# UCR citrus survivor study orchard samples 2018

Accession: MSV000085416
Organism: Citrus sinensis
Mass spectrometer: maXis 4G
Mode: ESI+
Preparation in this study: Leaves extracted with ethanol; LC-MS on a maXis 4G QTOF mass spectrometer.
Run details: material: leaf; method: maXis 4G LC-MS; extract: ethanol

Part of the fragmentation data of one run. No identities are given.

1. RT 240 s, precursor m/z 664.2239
{"mz_values": [340.1172,664.2242,341.1225,310.0700,502.1659,503.1722,311.0698,283.0923,325.0978,342.1275],
 "intensity_values": [1000,442,249,231,200,93,83,78,78,51]}

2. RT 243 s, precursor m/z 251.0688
{"mz_values": [251.0681,105.0342,123.0818,163.0631,187.1176,163.0403,144.0086,230.0864,235.1173,195.0686],
 "intensity_values": [1000,727,160,160,149,138,131,128,124,121]}

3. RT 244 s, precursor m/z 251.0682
{"mz_values": [251.0689,105.0330,195.0615,173.0159,121.0948,182.1000,195.1254,123.0817,163.0762,233.1223],
 "intensity_values": [1000,203,92,78,76,67,63,61,59,59]}

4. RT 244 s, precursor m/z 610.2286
{"mz_values": [207.0657,242.0810,224.1078,175.0385,349.1419,105.0330,379.2466,369.1152,208.0697,243.0853],
 "intensity_values": [1000,564,529,306,226,225,140,138,126,122]}

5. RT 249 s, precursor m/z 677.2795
{"mz_values": [161.0595,599.2437,437.2031,600.2535,288.0865,409.1986,419.1841,659.2698,617.2570,185.0968],
 "intensity_values": [1000,831,741,694,633,618,544,508,491,473]}

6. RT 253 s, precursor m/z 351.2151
{"mz_values": [351.2161,349.2023,349.1463,281.0731,306.1268,252.0702,266.0449,270.1436,331.1284,199.1129],
 "intensity_values": [1000,345,118,89,55,46,44,38,32,31]}

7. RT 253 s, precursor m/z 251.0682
{"mz_values": [251.0668,105.0357,235.1700,118.0689,107.0891,219.0641,204.7657,147.0793,111.0816,186.0415],
 "intensity_values": [1000,321,215,155,151,139,127,109,103,103]}

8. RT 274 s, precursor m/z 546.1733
{"mz_values": [302.0992,267.0627,303.1015,245.0829,319.1942,272.0572,543.3263,285.0739,301.1068,300.0943],
 "intensity_values": [1000,237,150,113,86,70,69,68,62,54]}

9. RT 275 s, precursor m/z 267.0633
{"mz_values": [267.0656,198.1010,193.1414,223.1146,194.0660,242.0417,111.1168,219.0747,235.1066,216.0881],
 "intensity_values": [1000,169,160,147,140,134,130,127,124,121]}

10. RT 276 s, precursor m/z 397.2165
{"mz_values": [303.1388,173.0963,265.1586,304.1441,237.1285,397.2178,155.0865,174.0990,223.1111,233.0984],
 "intensity_values": [1000,241,209,191,148,130,104,83,76,76]}

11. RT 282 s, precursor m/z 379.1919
{"mz_values": [159.0091,379.1932,95.0108,160.0117],
 "intensity_values": [1000,121,106,55]}

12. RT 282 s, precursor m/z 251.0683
{"mz_values": [251.0678,107.0504,105.0334,155.0716,132.0832,149.0499,139.8266,227.0468,178.1080,158.0750],
 "intensity_values": [1000,34,26,26,25,23,23,22,21,20]}

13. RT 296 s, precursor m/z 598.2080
{"mz_values": [598.2092,526.1497,288.0875,213.0543,527.1551,302.1025,273.0634,239.0705,511.1274,300.0852],
 "intensity_values": [1000,625,293,227,195,169,159,152,127,91]}

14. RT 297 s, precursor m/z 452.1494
{"mz_values": [452.1497,420.1234,435.1447,421.1277,293.0800,377.1019,402.1111,436.1498,294.0844,422.1398],
 "intensity_values": [1000,233,103,93,56,42,36,30,25,21]}

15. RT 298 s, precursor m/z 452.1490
{"mz_values": [452.1480,420.1207,421.1279,435.1455,293.0802,422.1296,436.1476,402.1153,391.1183,404.1260],
 "intensity_values": [1000,220,98,85,63,34,29,22,20,19]}

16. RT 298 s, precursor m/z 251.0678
{"mz_values": [251.0674,134.0565,168.0299,132.0920,235.1698,204.1165,192.0757,105.0770,174.0992,105.0319],
 "intensity_values": [1000,202,163,153,125,123,114,112,95,93]}

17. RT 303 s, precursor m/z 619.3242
{"mz_values": [361.2352,259.1680,283.0943,281.0786,362.2377,183.0807,125.0579,260.1682,81.0310,279.0657],
 "intensity_values": [1000,576,562,416,198,172,133,99,97,87]}

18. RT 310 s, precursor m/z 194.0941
{"mz_values": [194.0949,179.0689,131.0491,170.0405,161.0407,119.0481,163.0727,152.0335,132.0565,161.0628],
 "intensity_values": [1000,210,162,121,106,94,89,84,79,79]}

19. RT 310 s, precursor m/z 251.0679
{"mz_values": [251.0659,194.0949,209.1155,105.0315,135.0818,195.1020,107.0867,195.0656,93.0679,155.1144],
 "intensity_values": [1000,653,265,251,251,178,172,152,128,117]}

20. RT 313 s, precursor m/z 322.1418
{"mz_values": [322.1422,105.0333,281.0796,125.0573,299.0944],
 "intensity_values": [1000,165,21,7,7]}

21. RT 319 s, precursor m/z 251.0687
{"mz_values": [251.0698,134.0602,105.0329,135.0647,116.0506],
 "intensity_values": [1000,24,13,7,6]}

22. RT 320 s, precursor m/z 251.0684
{"mz_values": [251.0697,134.0607,105.0341,152.0734,133.0626],
 "intensity_values": [1000,64,12,8,6]}

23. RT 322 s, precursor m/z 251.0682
{"mz_values": [251.0691,113.0593],
 "intensity_values": [1000,7]}

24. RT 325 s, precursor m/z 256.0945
{"mz_values": [229.0488,205.0496,189.0545,105.0332,201.0572,227.0684,244.0778,161.0602,182.0707,217.0485],
 "intensity_values": [1000,451,357,333,272,266,205,199,186,182]}

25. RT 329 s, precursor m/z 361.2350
{"mz_values": [259.0967,189.0549,241.0865,260.0996,259.1674,343.1560,131.0488,190.0578,81.0305,231.1036],
 "intensity_values": [1000,778,195,166,127,121,109,85,81,80]}

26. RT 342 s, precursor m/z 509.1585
{"mz_values": [281.0794,251.0692,282.0838,299.0912,509.1584,269.0801,252.0710,401.1158,259.0959],
 "intensity_values": [1000,451,187,137,134,92,72,57,46]}

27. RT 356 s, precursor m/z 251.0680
{"mz_values": [251.0667,195.0616,151.0886,185.0608,137.1048,93.0662,169.0985,182.0705,249.1800,120.0913],
 "intensity_values": [1000,118,81,55,50,44,32,31,31,29]}

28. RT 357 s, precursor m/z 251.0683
{"mz_values": [251.0701,195.0650,151.0876,169.0969,105.0329,196.0698,85.0655,153.0567,113.0607,198.1179],
 "intensity_values": [1000,949,178,128,79,79,74,47,41,39]}

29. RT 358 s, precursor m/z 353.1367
{"mz_values": [353.1393,300.0855,285.0632,351.1555,349.0612,336.1237,265.0917,213.1321,298.0714,284.0564],
 "intensity_values": [1000,177,136,86,52,46,37,37,36,27]}

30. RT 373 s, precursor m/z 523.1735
{"mz_values": [280.1317,523.1738,281.1353,265.0841,267.0993,279.0638,225.0538,521.1597,335.2587,278.0919],
 "intensity_values": [1000,511,175,159,117,115,88,79,65,43]}

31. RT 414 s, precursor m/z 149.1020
{"mz_values": [149.1019,107.0636,121.0774,93.0519,81.0526,108.0644,91.0360,79.0382,95.0282,106.0098],
 "intensity_values": [1000,205,137,120,60,43,31,26,17,16]}

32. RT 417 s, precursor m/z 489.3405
{"mz_values": [265.0841,489.3394,272.0559,471.1803,189.0550,244.0598,251.0687,259.0959,487.2073,472.1870],
 "intensity_values": [1000,893,581,578,526,388,387,282,249,187]}

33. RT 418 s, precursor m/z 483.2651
{"mz_values": [200.1077,189.0549,272.0553,308.1306,244.0610,254.0802,396.0876,428.1117,268.1676,201.1102],
 "intensity_values": [1000,532,317,291,285,257,213,195,187,180]}

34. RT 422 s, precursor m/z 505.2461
{"mz_values": [505.2460,306.1474,222.0886,281.0805,259.0983,266.1549,200.1102,307.1534,337.2772,363.2893],
 "intensity_values": [1000,176,88,44,41,31,29,29,29,20]}

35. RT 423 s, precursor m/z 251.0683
{"mz_values": [251.0695,105.0341,249.1221,229.0932,241.0888,249.2220,235.1340,216.0517,135.0413,244.9971],
 "intensity_values": [1000,146,138,94,51,49,48,46,42,42]}

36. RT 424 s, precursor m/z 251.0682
{"mz_values": [105.0326,251.0691,81.0702,205.2016,195.0626,219.0686,218.1118,111.0808,177.0185,95.0540],
 "intensity_values": [1000,752,80,64,63,56,54,47,47,43]}

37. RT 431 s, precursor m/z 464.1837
{"mz_values": [464.1840,265.0839,266.0869,222.0895,200.1070,288.0869],
 "intensity_values": [1000,890,179,128,39,38]}

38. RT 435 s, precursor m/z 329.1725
{"mz_values": [329.1723,169.0980,327.1623,327.2529,243.1741,239.0697,271.0984,81.0312,241.0506,170.1008],
 "intensity_values": [1000,406,183,138,79,52,47,39,34,30]}

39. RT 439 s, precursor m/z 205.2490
{"mz_values": [205.2490,95.1098,149.1716,121.1326,109.1303,123.1486,135.1543,81.0896,93.0931,107.1125],
 "intensity_values": [1000,606,565,455,434,269,250,152,142,113]}

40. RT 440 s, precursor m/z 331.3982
{"mz_values": [243.2999,81.0734,111.1002,331.3998,244.3037,147.1936,107.1420,261.3189,81.1124,169.1739],
 "intensity_values": [1000,895,604,443,160,108,101,83,59,58]}

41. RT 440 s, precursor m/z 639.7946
{"mz_values": [331.3981,332.4030,243.2996,81.0739,111.0998,244.3042,169.1722],
 "intensity_values": [1000,259,235,138,121,47,44]}

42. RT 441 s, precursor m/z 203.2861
{"mz_values": [147.1942,119.1478,133.1711,105.1246,121.1649,81.1125,107.1418,93.1182,120.1518,145.1767],
 "intensity_values": [1000,814,706,312,310,302,250,107,84,68]}

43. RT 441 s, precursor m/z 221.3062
{"mz_values": [147.1943,133.1709,119.1482,121.1641,107.1418,81.1124,93.1186,105.1249,134.1741,151.1904],
 "intensity_values": [1000,882,640,604,481,465,265,240,119,71]}

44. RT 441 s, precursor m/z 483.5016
{"mz_values": [483.5024,189.1541,365.3914,149.0763,127.0734,203.1726,107.1414,131.1176,81.1119,283.2822],
 "intensity_values": [1000,535,388,317,224,179,170,125,125,119]}

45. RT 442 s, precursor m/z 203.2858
{"mz_values": [147.1938,119.1474,133.1707,81.1125,105.1253,107.1410,93.1182,145.1772,160.2077,161.1798],
 "intensity_values": [1000,905,669,365,297,222,171,118,67,65]}

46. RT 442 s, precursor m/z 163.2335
{"mz_values": [107.1412,81.1117,121.1644,93.1183,79.0952],
 "intensity_values": [1000,498,90,74,66]}

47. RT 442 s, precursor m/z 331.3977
{"mz_values": [81.0734,243.2997,111.0996,331.3966,244.3032,107.1415,81.1121,169.1723,147.1929,261.3176],
 "intensity_values": [1000,970,703,374,139,108,97,94,85,72]}

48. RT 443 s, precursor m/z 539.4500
{"mz_values": [539.4502,267.2035,295.2493,268.2071,321.2775,265.2214,151.1554,284.2162,254.2533,281.2248],
 "intensity_values": [1000,448,102,86,66,45,33,31,31,27]}

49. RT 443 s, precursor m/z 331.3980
{"mz_values": [81.0732,243.2986,111.0997,331.4013,273.2197,244.3046,274.2205,217.1269,107.1419,81.1136],
 "intensity_values": [1000,991,771,479,233,199,146,142,131,123]}

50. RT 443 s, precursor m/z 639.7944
{"mz_values": [331.3988,243.3000,332.4036,111.0986,81.0733],
 "intensity_values": [1000,240,234,93,86]}

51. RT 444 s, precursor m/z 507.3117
{"mz_values": [507.3118,265.1537,266.1578,505.3669,281.1508,266.2251,251.1338],
 "intensity_values": [1000,220,38,20,16,12,11]}

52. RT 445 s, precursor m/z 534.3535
{"mz_values": [189.1047,257.1823,281.1920,177.1025,534.3592,267.1323,123.1138,203.1244,255.1694,299.2056],
 "intensity_values": [1000,416,375,301,268,189,187,175,168,166]}

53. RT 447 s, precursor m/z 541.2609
{"mz_values": [189.0544,539.3192,283.1342,439.1914,313.1442,203.0716,307.1334,131.0502,229.0866,281.0776],
 "intensity_values": [1000,771,598,461,344,288,215,213,174,169]}

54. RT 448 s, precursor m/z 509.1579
{"mz_values": [281.0792,509.1581,265.0861,251.0680,264.1387,299.0911,507.1851,282.0827,281.1699,236.1475],
 "intensity_values": [1000,702,322,296,283,226,202,191,96,93]}

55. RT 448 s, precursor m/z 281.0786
{"mz_values": [281.0782,133.1007,137.0973,259.0833,234.1488,111.1161,153.0703,182.0960,201.0060,179.1414],
 "intensity_values": [1000,133,129,114,98,89,89,89,85,79]}

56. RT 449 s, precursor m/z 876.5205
{"mz_values": [876.5214,518.2958,638.3505,509.1569,493.1606,551.3339,296.1555,229.0886,639.3536,610.3547],
 "intensity_values": [1000,120,55,53,48,47,34,31,28,23]}

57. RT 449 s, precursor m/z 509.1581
{"mz_values": [509.1577,281.0790,251.0666,265.0843,264.1403,507.1809,282.0800,299.0862,189.0546,229.0883],
 "intensity_values": [1000,548,251,190,163,135,109,94,78,77]}

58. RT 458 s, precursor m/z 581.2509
{"mz_values": [340.1190,581.2517,479.1848,310.0706,284.0547,339.1109,341.1211,265.0842,480.1851,325.0915],
 "intensity_values": [1000,772,285,210,179,168,144,105,96,82]}

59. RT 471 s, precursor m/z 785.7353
{"mz_values": [379.3170,361.3007,141.0601,159.0749,380.3215,217.1337,177.0903,463.3974,481.4119,195.1057],
 "intensity_values": [1000,456,435,288,288,264,248,225,223,166]}

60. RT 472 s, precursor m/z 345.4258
{"mz_values": [243.3028,125.1247,81.0747,345.4259,244.3071,107.1428,261.3239,183.1991,143.1442,81.1129],
 "intensity_values": [1000,783,660,453,152,80,79,77,64,53]}

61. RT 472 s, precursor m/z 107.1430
{"mz_values": [107.1430,79.0968,91.1029,105.1261,80.1000],
 "intensity_values": [1000,268,133,79,11]}

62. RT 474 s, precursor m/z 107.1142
{"mz_values": [107.1141,79.0751,91.0789,105.0982,92.0859,80.0787],
 "intensity_values": [1000,302,112,58,18,14]}

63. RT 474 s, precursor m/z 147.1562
{"mz_values": [147.1571,119.1173,105.0979,91.0793,132.1278,107.1140,145.1423,131.1242,106.1012,117.0973],
 "intensity_values": [1000,214,183,36,30,19,16,15,11,10]}

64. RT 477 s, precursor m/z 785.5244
{"mz_values": [337.2740,327.1598,338.2773,379.2176,463.2828,445.2716,183.0407,203.1797,239.0702],
 "intensity_values": [1000,201,197,114,71,62,60,60,41]}

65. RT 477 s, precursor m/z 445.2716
{"mz_values": [183.0416,155.0097,443.2277,98.9835,229.0861,263.2390,163.1467,203.1828,184.0437,427.1328],
 "intensity_values": [1000,407,161,141,119,83,70,69,58,48]}

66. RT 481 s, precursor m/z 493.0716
{"mz_values": [493.0709,265.0348,251.0230,266.0365,269.0266],
 "intensity_values": [1000,281,73,48,12]}

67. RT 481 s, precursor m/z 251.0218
{"mz_values": [251.0215,136.9046,200.9487,154.9143,210.9266,182.9413,220.0700,172.9208,166.0605,182.0572],
 "intensity_values": [1000,618,434,358,321,316,269,260,222,217]}

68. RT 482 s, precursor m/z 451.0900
{"mz_values": [349.0401,367.0469,229.0459,451.0931,350.0450,368.0582,285.0573,257.0221,327.0646,272.0444],
 "intensity_values": [1000,994,233,208,203,178,155,146,124,118]}

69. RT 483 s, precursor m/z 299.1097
{"mz_values": [175.0070,231.0599,176.0101,147.0168,232.0617,241.0429],
 "intensity_values": [1000,496,112,106,67,62]}

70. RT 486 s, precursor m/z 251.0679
{"mz_values": [251.0715,136.9304,220.1169,154.9382,149.0241,230.1283,190.1674,237.1048,105.0377,197.0577],
 "intensity_values": [1000,310,231,228,163,153,150,139,136,136]}

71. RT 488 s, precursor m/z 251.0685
{"mz_values": [251.0705,234.1255,195.0642,186.0925,121.1000,182.9706,135.0801,118.9199,136.9313,163.0274],
 "intensity_values": [1000,359,198,122,120,120,117,114,105,102]}

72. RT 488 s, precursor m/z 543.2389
{"mz_values": [203.0717,243.1021,187.0383,299.1647,245.0831,300.1709,175.0398,204.0747,229.0926,244.1035],
 "intensity_values": [1000,987,978,931,285,216,180,152,125,122]}

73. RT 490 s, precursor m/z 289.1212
{"mz_values": [248.0951,289.1215,219.0907,247.0856,232.1004,229.0887,275.0756,249.0980,251.0676,266.0733],
 "intensity_values": [1000,578,323,264,182,132,125,103,89,79]}

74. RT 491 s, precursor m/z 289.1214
{"mz_values": [248.0960,229.0835,266.0696,219.0903,247.0841,275.0779,251.0677,273.0669,249.0963,231.0865],
 "intensity_values": [1000,654,535,489,473,370,348,346,306,298]}

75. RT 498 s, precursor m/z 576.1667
{"mz_values": [576.1667,345.2412,548.1741,530.1259,549.1718,515.1008,477.0841,490.0930,125.0581,346.2430],
 "intensity_values": [1000,268,150,119,91,79,70,68,64,61]}

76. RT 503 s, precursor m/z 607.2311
{"mz_values": [607.2313,365.1361,366.1414,505.1622,346.2451,345.2397,189.0558],
 "intensity_values": [1000,804,189,71,69,42,40]}

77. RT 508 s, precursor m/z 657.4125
{"mz_values": [345.2407,346.2416,343.2240,335.1631,243.1731,125.0575,349.1402,344.2232,81.0300,183.0995],
 "intensity_values": [1000,296,292,255,175,142,105,78,74,72]}

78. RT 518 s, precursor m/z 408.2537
{"mz_values": [408.2545,246.1134,187.0762,121.0287,247.1154,86.0232,180.0648,152.0718,147.0674,173.0966],
 "intensity_values": [1000,528,137,124,81,74,65,54,53,41]}

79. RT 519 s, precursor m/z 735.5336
{"mz_values": [379.2618,380.2647,217.1202],
 "intensity_values": [1000,256,217]}

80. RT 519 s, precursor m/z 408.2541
{"mz_values": [408.2537,121.0284,246.1133,180.0650,187.0755,182.0449,152.0696,173.0971,164.0707,86.0229],
 "intensity_values": [1000,635,506,338,195,99,86,85,83,62]}

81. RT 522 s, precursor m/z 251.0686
{"mz_values": [251.0702,105.0330,195.0679,193.0862,249.1896,196.0749,203.0434,218.0908,182.0518,249.0809],
 "intensity_values": [1000,261,138,98,92,75,75,73,71,69]}

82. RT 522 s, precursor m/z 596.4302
{"mz_values": [596.4288,537.3962,493.3299,538.3985,83.0491,319.2396,417.3183,494.3362,145.1035,338.1059],
 "intensity_values": [1000,204,138,79,77,64,56,52,45,42]}

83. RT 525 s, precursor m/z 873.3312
{"mz_values": [493.2176,403.0974,494.2215,381.1206,495.2305,404.1036,686.2284,686.7305,445.1518,382.1262],
 "intensity_values": [1000,607,298,212,139,135,117,95,83,78]}

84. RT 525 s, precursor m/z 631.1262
{"mz_values": [403.0980,404.0998,396.1622,166.0131,405.1072,409.0938],
 "intensity_values": [1000,342,120,92,45,42]}

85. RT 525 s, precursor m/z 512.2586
{"mz_values": [512.2602,409.0961,130.0576,381.1244,509.1683,161.0954,453.2390,130.1297,83.0297,510.1625],
 "intensity_values": [1000,677,252,212,190,184,138,125,120,120]}

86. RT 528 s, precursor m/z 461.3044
{"mz_values": [339.2899,183.0418,359.2351,95.0855,340.2917,135.1173,81.0702,163.1490,97.0984,127.0138],
 "intensity_values": [1000,149,97,74,52,44,43,43,43,42]}

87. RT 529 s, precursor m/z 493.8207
{"mz_values": [493.8204,250.1603,366.7375,423.2826,265.0832,479.8229,252.1768,234.1269,251.1629,235.1374],
 "intensity_values": [1000,148,74,59,54,49,46,34,27,24]}

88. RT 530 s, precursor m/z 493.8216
{"mz_values": [493.8220,265.0859,250.1589,252.1782,267.0988,251.0677,329.1389,479.8232,266.0881,235.1386],
 "intensity_values": [1000,193,189,124,111,67,45,45,42,33]}

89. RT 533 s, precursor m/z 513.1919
{"mz_values": [513.1912,259.0425,411.1231,227.0694,245.0797,510.3258,412.1273,511.3262,225.0562,260.0449],
 "intensity_values": [1000,337,240,177,134,113,90,89,71,63]}

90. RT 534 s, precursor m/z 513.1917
{"mz_values": [513.1917,510.3213,259.0420,411.1254,245.0823,511.3297,227.0705,169.1224,412.1277,510.2836],
 "intensity_values": [1000,299,273,265,199,129,107,64,63,61]}

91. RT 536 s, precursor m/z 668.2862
{"mz_values": [668.2847,345.2417,313.1460,288.0873,243.1724,340.0807,125.0578,346.2457,257.0822,666.2648],
 "intensity_values": [1000,755,415,262,231,225,198,172,124,103]}

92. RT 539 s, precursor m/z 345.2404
{"mz_values": [345.2426,243.1709,81.0297,125.0574,107.0876,343.2271,244.1734,163.1501,120.0888,105.0725],
 "intensity_values": [1000,917,695,561,230,215,208,125,107,100]}

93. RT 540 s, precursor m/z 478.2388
{"mz_values": [250.1591,251.0680,478.2382,169.1236,235.1372,234.1279,251.1618,269.0789,220.1133,213.0553],
 "intensity_values": [1000,665,467,278,239,217,187,151,141,99]}

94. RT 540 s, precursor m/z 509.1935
{"mz_values": [509.1950,265.0845,281.0803,507.1777,251.0683,299.0897,267.0961,266.0845,229.0867,282.0811],
 "intensity_values": [1000,657,452,450,249,147,125,104,81,75]}

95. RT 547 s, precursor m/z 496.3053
{"mz_values": [252.1745,496.3035,169.1236,196.1133,85.0649,265.0847,253.1762,166.0502,334.1643,161.1316],
 "intensity_values": [1000,966,718,408,278,250,231,176,154,149]}

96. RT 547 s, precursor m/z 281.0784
{"mz_values": [281.0817,229.0914,181.0881,264.1359,161.0337,81.0664,93.0718,109.1014,275.1807,203.1648],
 "intensity_values": [1000,138,103,99,88,86,86,83,81,79]}

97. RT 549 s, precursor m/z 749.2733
{"mz_values": [749.2712,507.1793,508.1800,509.1878,265.0811],
 "intensity_values": [1000,999,296,76,59]}

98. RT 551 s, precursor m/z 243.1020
{"mz_values": [243.1035,189.0548,131.0492,173.0600,187.0405,159.0434,201.0546,145.0653,175.0397,190.0570],
 "intensity_values": [1000,616,413,158,136,130,125,86,74,68]}

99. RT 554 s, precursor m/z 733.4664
{"mz_values": [403.1893,335.1259,334.1189,404.1931,353.2692,336.1281,497.2621,313.1419,341.1249,565.8189],
 "intensity_values": [1000,554,341,281,150,119,56,50,50,46]}

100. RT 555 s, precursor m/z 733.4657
{"mz_values": [403.1891,335.1243,334.1180,404.1931,336.1306,353.2650,313.1433,354.2745],
 "intensity_values": [1000,582,316,273,138,128,65,63]}
